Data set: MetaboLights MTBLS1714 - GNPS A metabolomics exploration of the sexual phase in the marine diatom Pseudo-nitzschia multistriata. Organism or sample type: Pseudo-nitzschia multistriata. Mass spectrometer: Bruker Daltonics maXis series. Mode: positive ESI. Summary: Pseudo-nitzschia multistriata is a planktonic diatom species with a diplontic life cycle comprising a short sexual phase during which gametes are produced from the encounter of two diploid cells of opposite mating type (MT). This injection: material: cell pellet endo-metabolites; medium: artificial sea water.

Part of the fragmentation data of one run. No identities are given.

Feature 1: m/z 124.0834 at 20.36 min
124.087 100
122.096 36
83.061 4
106.065 4
77.039 3

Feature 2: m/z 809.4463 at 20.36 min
809.445 100
329.028 8
226.950 4

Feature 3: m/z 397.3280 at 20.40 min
397.329 100

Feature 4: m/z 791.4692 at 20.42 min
791.470 100
489.245 7
563.462 7
226.951 5

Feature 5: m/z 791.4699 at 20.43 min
791.470 100
489.246 7
563.461 5
226.952 3

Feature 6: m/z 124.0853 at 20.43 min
124.087 100
122.097 34
83.060 6
106.065 3

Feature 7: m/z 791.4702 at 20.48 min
791.470 100
489.245 7
91.054 3
490.253 2
563.458 2
543.292 2

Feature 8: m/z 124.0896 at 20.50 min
124.087 100
122.096 26
83.060 8
107.072 2

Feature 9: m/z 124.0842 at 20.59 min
124.087 100
122.097 41
83.060 6
106.066 4
82.065 4

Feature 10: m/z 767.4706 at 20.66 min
767.470 100
226.952 16
362.927 6
489.247 5
90.977 5

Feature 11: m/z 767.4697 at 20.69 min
767.469 100
226.952 17
90.977 8
489.246 6
362.926 4
430.914 4
158.964 3
519.293 3

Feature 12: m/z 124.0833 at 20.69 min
124.087 100
122.096 42
83.060 6
79.054 3

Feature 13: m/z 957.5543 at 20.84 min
957.552 100

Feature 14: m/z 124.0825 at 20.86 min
122.096 100
83.060 16
79.054 6

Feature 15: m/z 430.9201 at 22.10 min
226.952 100
158.964 89
90.977 81
429.318 28
227.956 5

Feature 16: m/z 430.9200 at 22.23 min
226.952 100
158.964 77
90.977 76
429.319 19

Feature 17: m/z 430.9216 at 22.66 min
226.951 100
158.964 72
90.977 67
429.318 25

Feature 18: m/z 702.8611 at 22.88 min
226.952 100
90.977 31
362.927 26
294.940 11
158.964 7
430.914 7

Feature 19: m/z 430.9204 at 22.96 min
226.952 100
158.964 78
90.977 64
429.319 21
227.954 5

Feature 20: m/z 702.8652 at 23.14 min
226.952 100
90.977 39
362.927 26
294.939 10
430.914 9
158.965 8
227.955 4

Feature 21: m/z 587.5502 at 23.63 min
587.549 100
226.952 12
265.963 5

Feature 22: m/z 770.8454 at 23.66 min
226.952 100
90.977 47
362.927 43
430.914 20
158.964 10
294.939 9
227.955 4

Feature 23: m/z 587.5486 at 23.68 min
587.549 100
226.952 11
265.963 6
90.977 5

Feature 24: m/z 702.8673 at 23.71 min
226.951 100
90.977 35
362.926 28
430.914 10
294.939 9
158.964 8
227.954 4

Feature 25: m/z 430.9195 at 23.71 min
226.951 100
158.964 73
90.977 57
429.319 22

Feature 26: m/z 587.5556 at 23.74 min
587.547 100
226.951 11
158.964 5

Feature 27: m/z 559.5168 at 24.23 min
559.517 100
559.381 4

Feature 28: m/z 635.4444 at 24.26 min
226.952 100
90.977 26
635.443 14
158.965 8
362.927 8
294.939 5
633.455 4
227.957 4

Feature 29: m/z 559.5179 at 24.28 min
559.517 100

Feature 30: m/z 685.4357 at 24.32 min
685.436 100
226.952 1
